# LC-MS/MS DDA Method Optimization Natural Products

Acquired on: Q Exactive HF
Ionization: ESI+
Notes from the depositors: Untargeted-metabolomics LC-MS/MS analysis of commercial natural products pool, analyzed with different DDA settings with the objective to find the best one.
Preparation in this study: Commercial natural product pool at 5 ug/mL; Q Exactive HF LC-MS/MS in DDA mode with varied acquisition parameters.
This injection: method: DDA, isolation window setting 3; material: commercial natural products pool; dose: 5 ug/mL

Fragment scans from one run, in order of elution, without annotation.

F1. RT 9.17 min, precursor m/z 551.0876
533.630 36
499.524 36
366.142 137
365.138 999
303.331 82
276.264 30
226.266 38
140.068 330
74.097 91

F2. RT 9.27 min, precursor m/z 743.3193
743.317 999
715.315 30
647.258 20
646.261 107
632.290 22
631.294 100
630.293 27
600.257 34
585.291 82
584.283 33
577.670 21
542.245 32
476.191 48
475.205 73
407.169 96
406.214 85
405.211 72
378.149 28
338.869 19
303.343 30
303.312 29
294.142 41

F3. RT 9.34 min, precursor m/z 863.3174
728.345 290
727.342 999
630.289 132
585.285 40
584.282 140
541.240 60
513.250 45
474.199 98
460.214 80
391.195 156
377.150 35
294.142 86
248.136 45

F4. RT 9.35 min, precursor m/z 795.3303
749.322 75
728.346 315
727.342 999
631.290 39
630.289 120
585.289 38
584.284 180
559.254 36
541.245 55
513.247 40
474.200 126
460.216 84
413.177 60
391.195 177
377.150 34
363.162 46
294.142 90
248.137 41
205.095 45
160.035 46
121.065 49
114.055 40

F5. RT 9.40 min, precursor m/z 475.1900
475.188 113
366.438 39
310.149 54
292.140 40
282.157 46
280.723 41
275.864 41
264.145 58
250.129 42
249.125 125
222.137 42
221.131 44
220.124 49
206.106 42
185.097 41
143.085 41
106.037 293
105.034 999
91.058 63
89.913 40
74.097 154

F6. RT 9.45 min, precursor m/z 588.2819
281.111 112
280.108 999
265.085 252

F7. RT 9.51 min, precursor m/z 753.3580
753.360 999
738.521 47
642.287 142
596.280 64
594.738 43
470.222 49
460.216 125
392.198 48
391.194 303
349.148 83
303.342 78
303.144 50
295.046 45
294.149 44
280.127 125
258.018 49
194.060 44
173.823 39
114.056 63
89.120 44

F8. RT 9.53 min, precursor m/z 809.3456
763.332 73
742.362 360
741.358 999
631.294 62
630.289 146
585.282 40
584.284 182
541.240 74
513.246 46
487.228 48
474.191 117
428.195 38
427.191 55
405.210 175
363.163 56
294.143 110
248.137 40
234.973 40
221.241 38
221.218 39
205.094 38
174.050 57

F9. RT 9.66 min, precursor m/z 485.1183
418.134 93
417.131 486
217.924 87
90.977 999
89.060 49
74.097 691
57.070 95

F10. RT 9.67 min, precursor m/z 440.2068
343.009 62
328.379 46
303.316 51
301.016 100
299.018 265
220.100 557
217.108 83
217.082 205
95.085 44
90.977 82
89.060 48
74.097 999
57.071 101

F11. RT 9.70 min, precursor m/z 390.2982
390.301 999
353.697 22
318.192 23
303.312 41
185.889 28
184.889 89
177.970 23
149.026 23
148.128 21
90.977 25
74.097 172

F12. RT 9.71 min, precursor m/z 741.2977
630.290 256
584.283 148
541.239 85
513.247 60
474.207 126
440.059 169
405.209 160
363.166 47
361.018 204
345.006 120
344.013 120
343.008 999
324.997 141
301.018 73
300.023 52
299.018 594
294.143 100
264.090 74
221.104 55
220.100 469
205.095 43
74.097 125
